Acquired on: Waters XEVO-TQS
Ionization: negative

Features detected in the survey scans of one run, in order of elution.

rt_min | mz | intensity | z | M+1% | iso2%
3.03 | 301.915 | 3.9e6 | - | - | -
3.03 | 296.538 | 3.2e6 | - | - | -
3.03 | 305.308 | 3.0e6 | - | - | -
3.03 | 147.115 | 2.8e6 | - | - | -
3.03 | 305.116 | 2.3e6 | - | - | -
3.03 | 218.883 | 1.7e6 | - | - | -
3.07 | 213.057 | 1.3e7 | - | - | -
3.07 | 217.283 | 1.1e7 | - | - | -
3.07 | 312.926 | 5.1e6 | - | - | -
3.07 | 303.323 | 4.9e6 | - | - | -
3.07 | 292.697 | 4.8e6 | - | - | -
3.07 | 216.258 | 3.4e6 | - | - | -
3.07 | 294.617 | 3.3e6 | - | - | -
3.07 | 295.001 | 3.2e6 | - | - | -
3.07 | 305.244 | 3.2e6 | - | - | -
3.07 | 201.086 | 3.1e6 | - | - | -
3.07 | 299.034 | 2.8e6 | - | - | -
3.07 | 201.022 | 2.8e6 | - | - | -
3.07 | 208.192 | 2.6e6 | - | - | -
3.07 | 206.335 | 2.3e6 | - | - | -
3.07 | 296.474 | 1.8e6 | - | - | -
3.07 | 365.099 | 1.8e6 | - | - | -
3.12 | 215.106 | 1.3e7 | - | - | -
3.12 | 213.121 | 1.1e7 | - | - | -
3.12 | 212.225 | 6.6e6 | - | - | -
3.12 | 303.772 | 5.3e6 | - | - | -
3.12 | 303.451 | 4.0e6 | - | - | -
3.12 | 303.708 | 3.9e6 | - | - | -
3.12 | 301.275 | 3.9e6 | - | - | -
3.12 | 301.659 | 3.8e6 | - | - | -
3.12 | 305.692 | 3.7e6 | - | - | -
3.12 | 207.424 | 3.4e6 | - | - | -
3.12 | 294.361 | 3.0e6 | - | - | -
3.12 | 305.500 | 3.0e6 | - | - | -
3.12 | 298.586 | 2.8e6 | - | - | -
3.12 | 298.714 | 2.7e6 | - | - | -
3.12 | 200.765 | 2.0e6 | - | - | -
3.16 | 216.386 | 9.8e6 | - | - | -
3.16 | 213.185 | 8.2e6 | - | - | -
3.16 | 178.550 | 6.3e6 | - | - | -
3.16 | 217.347 | 6.0e6 | - | - | -
3.16 | 303.195 | 4.6e6 | - | - | -
3.16 | 301.851 | 3.8e6 | - | - | -
3.16 | 305.628 | 3.7e6 | - | - | -
3.16 | 478.659 | 3.3e6 | - | - | -
3.16 | 298.970 | 3.2e6 | - | - | -
3.16 | 305.756 | 3.1e6 | - | - | -
3.16 | 298.906 | 2.9e6 | - | - | -
3.16 | 305.436 | 2.9e6 | - | - | -
3.16 | 141.417 | 2.7e6 | - | - | -
3.21 | 140.649 | 1.2e7 | - | - | -
3.21 | 214.338 | 1.2e7 | - | - | -
3.21 | 212.353 | 9.8e6 | - | - | -
3.21 | 212.289 | 9.1e6 | - | - | -
3.21 | 292.825 | 4.5e6 | - | - | -
3.21 | 301.467 | 2.9e6 | - | - | -
3.21 | 129.637 | 2.3e6 | - | - | -
3.25 | 127.717 | 5.2e6 | - | - | -
3.25 | 130.085 | 5.1e6 | - | - | -
3.25 | 312.670 | 4.8e6 | - | - | -
3.25 | 303.836 | 4.4e6 | - | - | -
3.25 | 303.387 | 4.1e6 | - | - | -
3.25 | 130.277 | 4.0e6 | - | - | -
3.25 | 303.900 | 4.0e6 | - | - | -
3.25 | 294.553 | 4.0e6 | - | - | -
3.25 | 314.847 | 3.8e6 | - | - | -
3.25 | 292.569 | 3.8e6 | - | - | -
3.25 | 129.957 | 3.8e6 | - | - | -
3.25 | 294.937 | 3.6e6 | - | - | -
3.25 | 303.964 | 3.4e6 | - | - | -
3.25 | 301.531 | 3.4e6 | - | - | -
3.25 | 301.403 | 3.3e6 | - | - | -
3.25 | 294.681 | 3.3e6 | - | - | -
3.25 | 61.643 | 3.2e6 | - | - | -
3.25 | 301.723 | 3.1e6 | - | - | -
3.25 | 294.297 | 2.9e6 | - | - | -
3.25 | 292.441 | 2.9e6 | - | - | -
3.25 | 296.602 | 2.8e6 | - | - | -
3.29 | 128.101 | 1.0e7 | - | - | -
3.29 | 128.165 | 8.1e6 | - | - | -
3.29 | 128.037 | 7.7e6 | - | - | -
3.29 | 127.973 | 7.0e6 | - | - | -
3.29 | 127.909 | 6.8e6 | - | - | -
3.29 | 127.845 | 6.5e6 | - | - | -
3.29 | 127.781 | 6.3e6 | - | - | -
3.29 | 312.798 | 4.8e6 | - | - | -
3.29 | 62.155 | 3.8e6 | - | - | -
3.29 | 296.666 | 3.6e6 | - | - | -
3.29 | 218.371 | 3.3e6 | - | - | -
3.29 | 292.505 | 2.7e6 | - | - | -
3.29 | 294.233 | 2.1e6 | - | - | -
3.34 | 282.710 | 1.3e7 | - | - | -
3.34 | 478.083 | 4.2e6 | - | - | -
3.34 | 284.566 | 3.2e6 | - | - | -
3.34 | 325.665 | 2.7e6 | - | - | -
3.34 | 62.219 | 2.6e6 | - | - | -
3.34 | 313.054 | 2.5e6 | - | - | -
3.34 | 134.631 | 2.3e6 | - | - | -
3.34 | 61.515 | 2.3e6 | - | - | -
3.34 | 340.261 | 2.2e6 | - | - | -
